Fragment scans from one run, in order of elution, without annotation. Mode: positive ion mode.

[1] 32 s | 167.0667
103.0538; 31 | 120.0802; 1000 | 121.0843; 243 | 125.0515; 36 | 149.0558; 56 | 151.0642; 38 | 167.0688; 448

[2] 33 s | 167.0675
103.0491; 54 | 107.0837; 32 | 120.0805; 1000 | 121.0357; 30 | 121.0844; 102 | 121.1074; 66 | 131.0652; 30 | 146.0433; 34
162.0125; 37 | 167.0670; 988

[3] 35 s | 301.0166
95.0858; 63 | 108.0698; 98 | 167.0661; 98 | 182.0280; 61 | 184.0768; 84 | 185.0885; 130 | 186.0885; 583 | 195.9671; 67
221.0578; 1000 | 222.0618; 140 | 223.0581; 187 | 236.0897; 78 | 243.0905; 63 | 255.0550; 80 | 261.1304; 90 | 282.0964; 61
299.1071; 73 | 301.0128; 178

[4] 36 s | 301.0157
108.0682; 106 | 130.9772; 66 | 142.0585; 57 | 155.0441; 87 | 181.0587; 68 | 185.0828; 284 | 185.8257; 62 | 186.0642; 64
186.0905; 378 | 187.0857; 81 | 204.0312; 180 | 206.0322; 61 | 221.0608; 1000 | 222.0584; 87 | 223.0600; 182 | 242.7467; 80
250.1325; 61 | 299.1092; 76

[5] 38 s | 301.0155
108.0707; 40 | 142.0542; 43 | 159.0785; 48 | 183.0647; 37 | 185.0792; 105 | 186.0909; 416 | 204.0311; 87 | 221.0593; 1000
222.0629; 193 | 223.0546; 82 | 301.0181; 156

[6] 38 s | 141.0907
95.0910; 47 | 97.0266; 37 | 97.0636; 1000 | 113.0619; 44 | 118.0300; 48 | 123.0427; 34 | 123.0801; 40 | 126.0227; 66
137.0303; 40 | 141.0924; 553

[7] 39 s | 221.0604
97.0280; 61 | 108.0689; 76 | 109.0635; 59 | 111.0425; 405 | 113.0652; 56 | 141.0489; 84 | 149.0581; 61 | 157.9735; 69
162.0721; 84 | 170.9971; 71 | 185.0817; 489 | 186.0926; 453 | 187.0506; 59 | 202.0113; 69 | 203.0961; 102 | 204.0384; 71
206.0795; 92 | 221.0607; 1000

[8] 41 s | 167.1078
83.0500; 358 | 84.9484; 507 | 120.0791; 1000 | 121.0472; 284 | 123.0429; 388 | 124.0763; 299 | 125.0693; 627 | 131.0751; 478
132.0459; 493 | 138.9627; 358 | 143.9951; 657 | 149.0184; 284 | 149.0719; 448 | 151.0748; 343 | 152.0401; 343 | 153.9579; 269
159.0369; 299 | 167.1053; 732

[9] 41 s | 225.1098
87.0422; 101 | 121.0700; 60 | 123.0613; 75 | 123.0783; 65 | 127.0930; 68 | 137.0157; 117 | 138.0511; 73 | 142.0811; 60
155.0394; 70 | 163.9767; 65 | 165.0496; 78 | 178.0709; 73 | 180.1205; 62 | 182.0537; 78 | 206.0835; 117 | 208.0918; 75
209.0649; 70 | 225.1088; 1000

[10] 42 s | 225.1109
99.0412; 141 | 111.0472; 61 | 123.1132; 57 | 124.0301; 68 | 129.1024; 64 | 134.0593; 80 | 144.9578; 71 | 167.0123; 54
167.0697; 66 | 172.9157; 54 | 173.0099; 57 | 173.1290; 57 | 174.0781; 101 | 179.0690; 83 | 182.0891; 64 | 206.0762; 92
216.0626; 54 | 225.1103; 1000

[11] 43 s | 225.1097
84.0097; 53 | 98.9827; 42 | 113.0487; 36 | 121.0697; 52 | 149.1033; 36 | 150.0964; 49 | 155.0691; 45 | 169.9898; 38
178.0936; 53 | 179.0684; 74 | 181.1438; 39 | 197.0429; 49 | 201.0220; 38 | 205.0556; 47 | 206.0815; 125 | 208.1383; 52
209.0438; 38 | 225.1098; 1000

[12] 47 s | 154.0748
91.0556; 67 | 98.0296; 84 | 98.0474; 67 | 107.0673; 57 | 108.0441; 67 | 111.0798; 54 | 114.0256; 77 | 114.0420; 108
131.0397; 61 | 136.1071; 94 | 137.0229; 88 | 137.0445; 121 | 138.9860; 88 | 140.0583; 115 | 145.0201; 84 | 154.0770; 1000

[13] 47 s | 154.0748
81.0275; 43 | 95.0849; 55 | 105.0388; 90 | 109.0610; 57 | 111.0404; 45 | 114.0438; 138 | 125.0553; 64 | 126.0531; 48
127.0508; 71 | 127.0738; 48 | 130.0461; 105 | 135.0215; 64 | 136.0738; 81 | 136.1053; 86 | 136.9258; 67 | 138.0314; 71
142.0511; 71 | 154.0738; 1000

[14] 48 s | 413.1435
150.0603; 104 | 157.0796; 92 | 175.0783; 82 | 189.0553; 146 | 195.1000; 117 | 207.9906; 76 | 217.0288; 117 | 222.0763; 117
225.0824; 152 | 225.1139; 123 | 232.0378; 98 | 241.1143; 98 | 247.1137; 82 | 255.1198; 92 | 259.1143; 76 | 281.1031; 95
288.1955; 111 | 413.1404; 1000

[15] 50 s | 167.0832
80.0450; 262 | 86.9938; 188 | 103.0048; 197 | 107.0828; 328 | 118.0480; 467 | 120.0782; 213 | 133.0284; 246 | 141.0528; 238
142.9820; 221 | 143.9942; 197 | 146.0179; 197 | 147.0442; 213 | 149.0869; 385 | 153.0313; 1000 | 153.0647; 213 | 155.0237; 287
156.0360; 238 | 158.0861; 508

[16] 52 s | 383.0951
143.1037; 180 | 145.0499; 128 | 163.0054; 100 | 183.0981; 367 | 185.0473; 104 | 202.1456; 97 | 218.1010; 86 | 222.0638; 97
223.0956; 322 | 225.0728; 280 | 225.1029; 225 | 228.0833; 93 | 246.0965; 93 | 254.7466; 125 | 259.9935; 100 | 280.0743; 121
371.1212; 93 | 383.0971; 1000

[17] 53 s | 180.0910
91.0542; 40 | 100.0348; 53 | 118.0459; 42 | 121.0629; 55 | 127.0550; 45 | 135.0564; 55 | 141.9606; 48 | 143.1059; 70
147.0379; 70 | 151.0359; 56 | 151.0697; 45 | 156.0544; 61 | 162.0796; 151 | 163.0757; 42 | 166.0768; 42 | 171.0845; 1000
171.7975; 56 | 180.0897; 975

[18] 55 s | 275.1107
89.9409; 69 | 110.0963; 64 | 122.0249; 62 | 141.0879; 58 | 170.1197; 51 | 177.0923; 100 | 179.0714; 49 | 189.0773; 62
191.0178; 49 | 201.0798; 60 | 202.0469; 51 | 215.0675; 49 | 218.0263; 56 | 224.9759; 73 | 238.0661; 67 | 239.0867; 60
259.1188; 104 | 275.1074; 1000

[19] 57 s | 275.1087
97.0987; 44 | 115.0900; 63 | 119.1036; 53 | 133.0659; 40 | 142.0317; 46 | 177.0660; 39 | 185.1262; 39 | 186.0078; 39
194.0649; 68 | 194.2095; 39 | 202.1353; 53 | 209.1098; 39 | 210.1500; 60 | 215.0297; 40 | 217.1003; 39 | 239.9726; 39
259.0557; 51 | 275.1095; 1000

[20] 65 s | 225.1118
118.9104; 63 | 124.9917; 65 | 125.1009; 47 | 137.0568; 81 | 144.9196; 47 | 179.0710; 55 | 179.0950; 55 | 185.0528; 51
188.1039; 51 | 192.1054; 63 | 197.0838; 81 | 207.0660; 81 | 207.0890; 57 | 207.1411; 65 | 208.1024; 57 | 209.0493; 67
209.1509; 67 | 225.1102; 1000

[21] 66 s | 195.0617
107.0502; 135 | 107.0860; 91 | 109.1024; 82 | 124.0511; 79 | 127.0024; 103 | 133.0777; 68 | 136.9326; 76 | 137.0983; 97
148.1197; 71 | 151.0634; 71 | 160.0709; 94 | 167.0719; 88 | 169.0603; 68 | 170.9601; 68 | 172.0298; 68 | 185.0458; 88
189.0047; 94 | 195.0640; 1000

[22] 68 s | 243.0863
137.0622; 144 | 140.0434; 285 | 142.0254; 99 | 155.0710; 1000 | 169.0636; 93 | 171.0234; 107 | 173.0844; 226 | 180.0433; 237
181.0509; 571 | 184.0398; 79 | 193.0461; 138 | 202.9698; 90 | 207.0592; 175 | 208.0665; 88 | 225.0735; 305 | 226.0826; 127
233.0723; 99 | 243.0825; 528

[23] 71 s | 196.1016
120.0796; 932 | 121.0958; 568 | 125.0390; 591 | 133.0800; 818 | 141.0548; 637 | 149.0497; 455 | 151.0193; 500 | 152.0656; 546
153.0719; 477 | 157.0176; 614 | 167.9725; 614 | 172.0440; 682 | 172.9551; 659 | 175.0617; 568 | 178.0764; 455 | 179.1007; 500
182.0290; 546 | 196.1039; 1000

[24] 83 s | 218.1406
95.0894; 46 | 99.0432; 105 | 123.0798; 171 | 153.0921; 60 | 154.1001; 43 | 155.0737; 57 | 155.1229; 41 | 160.0789; 53
165.0895; 73 | 167.1018; 44 | 181.1277; 43 | 183.1018; 1000 | 184.1056; 167 | 191.0684; 43 | 197.0373; 48 | 201.1134; 357
201.9494; 50 | 208.9968; 44

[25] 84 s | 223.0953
79.0643; 7 | 88.0519; 8 | 123.0390; 7 | 136.0756; 7 | 143.0703; 8 | 163.0881; 9 | 165.0566; 11 | 165.0918; 10
173.0239; 8 | 176.0692; 6 | 182.0855; 9 | 187.1019; 8 | 194.0839; 9 | 199.0491; 8 | 203.0515; 7 | 213.0777; 7
215.0535; 6 | 223.0939; 1000

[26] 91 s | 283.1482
103.0526; 625 | 133.0773; 719 | 154.0253; 625 | 169.0471; 844 | 181.0654; 750 | 206.1286; 781 | 207.0363; 812 | 210.0824; 1000
217.0418; 625 | 219.0529; 781 | 223.0974; 719 | 225.1089; 656 | 236.0984; 844 | 236.1662; 750 | 247.1394; 687 | 249.0779; 812
253.0357; 937 | 266.1132; 812

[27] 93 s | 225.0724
97.1026; 441 | 121.0602; 593 | 121.1010; 1000 | 123.0782; 407 | 137.0965; 373 | 142.0558; 339 | 145.0954; 424 | 149.0083; 305
149.0965; 745 | 151.1106; 441 | 155.1127; 542 | 179.0942; 373 | 189.0930; 441 | 191.1048; 441 | 197.1232; 424 | 203.0465; 441
207.0763; 356 | 221.0017; 356

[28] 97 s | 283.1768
89.0607; 1000 | 97.0259; 417 | 115.0566; 427 | 133.0884; 761 | 137.0608; 573 | 177.1124; 313 | 178.1213; 365 | 197.1326; 344
214.1495; 386 | 219.0579; 490 | 253.0898; 604 | 257.0557; 313 | 258.0666; 313 | 265.1136; 511 | 265.1467; 354 | 273.1474; 396
281.1113; 323 | 281.1394; 313

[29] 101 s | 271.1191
95.0423; 76 | 121.0638; 81 | 149.0405; 73 | 151.0397; 154 | 160.0438; 96 | 183.0801; 83 | 186.0350; 83 | 186.0922; 109
207.0565; 76 | 213.0671; 76 | 226.0632; 76 | 228.1146; 164 | 229.1198; 115 | 235.0981; 130 | 243.0401; 78 | 251.1649; 83
253.1517; 91 | 271.1186; 1000

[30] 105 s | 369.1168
125.0969; 61 | 126.0614; 75 | 133.0870; 73 | 137.0612; 118 | 155.0598; 64 | 156.9748; 64 | 173.0831; 113 | 209.0779; 165
211.0831; 120 | 217.0964; 68 | 241.0202; 75 | 282.1578; 94 | 321.1215; 289 | 325.1442; 92 | 353.2464; 66 | 367.1031; 198
367.2133; 127 | 369.1165; 1000

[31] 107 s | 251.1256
117.0601; 35 | 119.0891; 50 | 123.0383; 35 | 158.7980; 44 | 159.0387; 120 | 179.1111; 63 | 187.0842; 39 | 189.1257; 39
190.9633; 72 | 193.0678; 54 | 206.1128; 39 | 207.0990; 50 | 219.0200; 65 | 222.0607; 44 | 251.1270; 1000

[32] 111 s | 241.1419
95.0476; 84 | 109.0550; 55 | 125.0387; 63 | 135.0806; 55 | 153.0623; 94 | 157.0829; 68 | 162.9624; 60 | 163.0015; 50
168.0580; 68 | 171.1017; 55 | 181.0539; 89 | 183.9368; 60 | 196.1567; 52 | 200.0374; 86 | 221.0638; 55 | 222.0727; 144
237.9521; 55 | 241.1425; 1000

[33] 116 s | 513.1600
153.0622; 115 | 185.0784; 326 | 186.0833; 115 | 212.0699; 115 | 251.1247; 399 | 275.0746; 115 | 281.1048; 142 | 281.1604; 128
283.1548; 253 | 297.1096; 118 | 299.1411; 118 | 325.1248; 208 | 325.1691; 361 | 329.0779; 156 | 453.1630; 177 | 455.1881; 170
497.2191; 146 | 513.1624; 1000

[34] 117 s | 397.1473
97.0259; 139 | 167.0697; 422 | 168.0723; 159 | 183.0774; 115 | 184.0725; 124 | 192.1002; 86 | 209.0787; 472 | 210.0797; 97
216.0492; 168 | 234.0841; 150 | 235.0927; 242 | 240.1879; 97 | 244.0494; 94 | 253.0593; 97 | 261.1281; 86 | 302.1203; 97
334.6921; 97 | 397.1495; 1000

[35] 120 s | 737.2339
154.0562; 39 | 158.9955; 53 | 185.0812; 157 | 259.0674; 50 | 268.0720; 112 | 351.0978; 39 | 403.0879; 42 | 453.1366; 43
498.1512; 1000 | 499.1515; 383 | 499.6580; 111 | 500.1507; 96 | 501.1635; 104 | 502.1660; 80 | 517.1255; 174 | 518.1252; 53
535.1325; 87 | 726.9639; 50

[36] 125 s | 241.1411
93.0703; 37 | 125.0989; 44 | 128.0627; 31 | 139.0417; 34 | 140.0599; 48 | 152.0451; 32 | 169.0879; 34 | 180.1073; 54
191.0243; 33 | 195.0340; 54 | 205.1282; 50 | 209.0877; 34 | 222.0811; 39 | 222.1884; 36 | 223.0995; 38 | 223.1235; 54
234.1469; 41 | 241.1423; 1000

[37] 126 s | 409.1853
97.0618; 19 | 167.1046; 19 | 173.0531; 23 | 202.0745; 32 | 203.0533; 31 | 207.1023; 25 | 209.0821; 40 | 223.0952; 50
225.1128; 29 | 227.0547; 20 | 237.1073; 20 | 257.0253; 22 | 287.1279; 24 | 372.2074; 21 | 373.1055; 25 | 389.2221; 21
391.1959; 124 | 409.1851; 1000

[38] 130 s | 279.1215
99.0783; 38 | 156.1165; 44 | 157.0464; 37 | 161.0732; 40 | 169.1013; 37 | 176.0760; 76 | 177.0591; 41 | 184.0651; 45
207.1379; 38 | 218.1353; 41 | 219.1010; 43 | 221.0843; 81 | 223.1386; 40 | 234.0643; 41 | 243.1265; 38 | 243.1607; 43
265.1415; 81 | 279.1209; 1000

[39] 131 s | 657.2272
156.0102; 329 | 158.0121; 35 | 207.1399; 93 | 225.1443; 34 | 270.9919; 36 | 271.0318; 1000 | 272.0310; 123 | 273.0293; 119
284.1644; 31 | 311.1437; 34 | 313.1631; 36 | 379.0858; 33 | 384.1812; 36 | 385.1790; 40 | 387.2194; 35 | 399.1790; 52
409.1855; 79

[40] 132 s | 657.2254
81.0392; 44 | 153.0920; 45 | 156.0115; 449 | 157.0161; 50 | 161.0984; 46 | 179.0689; 46 | 207.1404; 109 | 228.1508; 45
270.1476; 70 | 271.0310; 1000 | 272.0354; 115 | 273.0309; 113 | 281.1248; 52 | 359.0264; 51 | 369.2293; 55 | 397.1997; 57
400.2082; 53 | 572.5384; 48

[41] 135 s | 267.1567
81.0712; 44 | 127.0842; 34 | 130.0467; 29 | 152.0686; 31 | 173.0936; 72 | 178.0643; 70 | 189.0904; 34 | 191.0740; 43
205.0856; 39 | 208.1063; 37 | 209.1183; 34 | 224.8316; 38 | 231.1404; 56 | 249.1149; 37 | 249.1493; 42 | 251.1446; 30
252.0829; 33 | 267.1579; 1000

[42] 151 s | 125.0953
83.0489; 50 | 107.0841; 266 | 109.1034; 53 | 125.0968; 1000

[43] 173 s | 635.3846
89.0607; 304 | 133.0873; 662 | 151.0403; 151 | 177.1136; 401 | 221.1347; 294 | 265.1673; 154 | 267.1603; 174 | 294.1344; 181
307.1499; 539 | 309.1854; 314 | 310.1914; 214 | 319.1158; 214 | 351.1821; 421 | 351.2177; 214 | 353.1954; 161 | 354.2119; 181
389.1933; 161 | 635.3897; 1000

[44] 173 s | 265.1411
87.0484; 10 | 99.0537; 10 | 107.0896; 10 | 119.0807; 18 | 123.0798; 15 | 167.0684; 14 | 167.1085; 22 | 173.0577; 29
186.0755; 11 | 205.0729; 11 | 209.1185; 94 | 219.1537; 12 | 225.0881; 12 | 229.1496; 16 | 231.1378; 14 | 246.1539; 14
249.1512; 37 | 265.1422; 1000

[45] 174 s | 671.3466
193.0576; 31 | 233.0774; 19 | 243.1029; 19 | 267.1251; 19 | 309.1813; 19 | 316.1222; 19 | 325.1551; 21 | 340.1275; 21
345.1364; 28 | 368.2246; 19 | 383.2122; 22 | 390.1561; 19 | 415.1598; 19 | 431.1401; 20 | 613.3380; 152 | 614.3402; 50
668.4004; 23 | 671.3431; 1000

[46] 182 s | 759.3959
167.0708; 58 | 181.0511; 43 | 265.1111; 40 | 269.0835; 55 | 325.0891; 38 | 335.1880; 50 | 351.2070; 71 | 383.1986; 40
422.4827; 38 | 446.1604; 45 | 451.2440; 44 | 471.1839; 53 | 517.1273; 41 | 701.4047; 108 | 702.3995; 78 | 756.2751; 38
757.4196; 58 | 759.3976; 1000

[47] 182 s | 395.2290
89.0578; 1000 | 125.0970; 214 | 133.0873; 905 | 144.0784; 458 | 151.0399; 393 | 166.0918; 515 | 177.0917; 166 | 177.1153; 502
178.1222; 146 | 182.0689; 153 | 188.1008; 841 | 210.1193; 349 | 232.1296; 186 | 243.1518; 163 | 262.1548; 275 | 287.1844; 146
293.1706; 149 | 393.1933; 532

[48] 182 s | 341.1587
107.0857; 71 | 127.0359; 75 | 135.0796; 64 | 141.0540; 96 | 155.0314; 106 | 167.0660; 87 | 169.0489; 811 | 170.0579; 1000
171.0620; 171 | 181.0514; 521 | 255.1061; 67 | 273.1130; 89 | 279.0950; 70 | 291.1245; 98 | 323.1536; 82 | 339.1772; 248
339.2188; 106 | 341.1598; 306

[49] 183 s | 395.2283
80.0521; 200 | 89.0593; 1000 | 124.0801; 181 | 133.0847; 732 | 144.0787; 890 | 151.0381; 148 | 166.0905; 897 | 177.1124; 206
188.1032; 951 | 221.1348; 235 | 254.1402; 336 | 262.1498; 690 | 283.0677; 152 | 359.2130; 177 | 384.2401; 177 | 393.1481; 210
393.1956; 503 | 393.2252; 490

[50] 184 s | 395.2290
89.0574; 615 | 133.0870; 731 | 134.0889; 415 | 144.0774; 723 | 164.0795; 484 | 166.0909; 538 | 167.0718; 608 | 177.1100; 377
183.0692; 392 | 188.1191; 423 | 195.1211; 415 | 221.1409; 546 | 224.0919; 377 | 262.1554; 492 | 333.2039; 400 | 384.2262; 377
393.1915; 1000 | 393.2363; 377

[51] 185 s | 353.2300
123.0788; 36 | 153.0936; 38 | 193.0718; 33 | 200.0567; 67 | 211.1014; 33 | 228.1495; 31 | 235.0308; 39 | 237.1087; 36
240.0867; 32 | 259.0491; 31 | 262.1422; 34 | 289.0740; 54 | 335.1913; 56 | 335.2207; 137 | 337.2272; 41 | 351.1786; 559
351.2113; 289 | 353.2296; 1000

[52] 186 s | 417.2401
89.0582; 1000 | 102.0682; 144 | 133.0846; 771 | 144.0751; 444 | 146.0929; 129 | 155.0602; 105 | 155.1009; 153 | 166.0901; 628
167.0695; 372 | 168.0780; 134 | 173.0592; 335 | 177.1076; 374 | 181.0535; 348 | 188.1062; 444 | 210.1183; 337 | 221.1375; 155
284.1599; 206 | 417.2424; 163

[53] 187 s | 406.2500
80.0552; 210 | 89.0577; 786 | 90.0629; 122 | 102.0673; 332 | 124.0807; 190 | 133.0851; 1000 | 146.1028; 205 | 155.0996; 474
166.0909; 111 | 177.1087; 722 | 179.0664; 117 | 199.1268; 440 | 221.1407; 255 | 283.1766; 117 | 301.0773; 140 | 387.1424; 129
387.1700; 120 | 406.2502; 172

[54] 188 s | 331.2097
95.0451; 5 | 97.0624; 6 | 127.0766; 5 | 137.0625; 8 | 139.0756; 6 | 151.1104; 8 | 181.0613; 7 | 221.0848; 6
245.1192; 8 | 250.1391; 5 | 261.1903; 5 | 271.0937; 5 | 275.1977; 8 | 278.0623; 5 | 293.1774; 6 | 297.2109; 8
329.1941; 123 | 331.2099; 1000

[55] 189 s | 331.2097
109.0998; 9 | 121.0978; 13 | 157.1010; 9 | 158.0277; 10 | 167.0683; 9 | 168.0629; 9 | 183.0991; 8 | 215.1215; 9
245.1058; 8 | 247.0818; 10 | 249.1099; 15 | 251.1328; 12 | 272.0800; 8 | 293.1057; 8 | 302.1389; 8 | 329.0933; 17
329.1959; 133 | 331.2090; 1000

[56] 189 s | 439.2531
89.0603; 1000 | 103.0376; 121 | 131.0620; 113 | 133.0852; 914 | 144.0775; 446 | 155.0993; 147 | 166.0900; 811 | 177.1106; 523
181.0504; 136 | 188.1029; 379 | 210.1136; 146 | 221.1369; 186 | 232.1315; 151 | 243.1516; 111 | 254.1394; 182 | 283.1772; 103
437.2110; 247 | 437.2533; 527

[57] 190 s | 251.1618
84.9596; 29 | 87.0442; 31 | 99.0795; 29 | 109.0411; 30 | 119.0718; 30 | 127.1049; 32 | 147.1136; 35 | 149.0933; 38
164.1387; 30 | 166.0520; 32 | 177.0485; 42 | 191.1426; 45 | 204.1027; 31 | 214.1050; 45 | 233.1297; 30 | 233.1541; 30
249.1339; 41 | 251.1635; 1000

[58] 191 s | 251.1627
109.1042; 28 | 131.0844; 22 | 134.0754; 46 | 151.0745; 23 | 170.0700; 24 | 179.0822; 22 | 188.0891; 22 | 190.0510; 24
190.1558; 35 | 191.1456; 26 | 209.0834; 21 | 217.1575; 23 | 223.1144; 22 | 233.0840; 30 | 233.1107; 28 | 233.1492; 57
249.1499; 38 | 251.1624; 1000

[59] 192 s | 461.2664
87.0427; 106 | 89.0589; 661 | 117.0917; 115 | 133.0854; 1000 | 144.0776; 365 | 155.1003; 113 | 166.0905; 518 | 167.1000; 100
177.1113; 475 | 188.1042; 560 | 199.1244; 130 | 210.1172; 214 | 221.1424; 142 | 232.1197; 110 | 243.1515; 205 | 254.1433; 274
276.1546; 103 | 417.2394; 115

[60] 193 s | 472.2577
89.0569; 83 | 133.0852; 89 | 134.0421; 39 | 144.0806; 52 | 166.0928; 54 | 177.1126; 66 | 187.0719; 40 | 188.1026; 95
210.1164; 59 | 232.1346; 44 | 461.2566; 101 | 462.2702; 42 | 469.2653; 206 | 469.7554; 57 | 470.2838; 52 | 470.6650; 41
470.7520; 47 | 472.2571; 1000
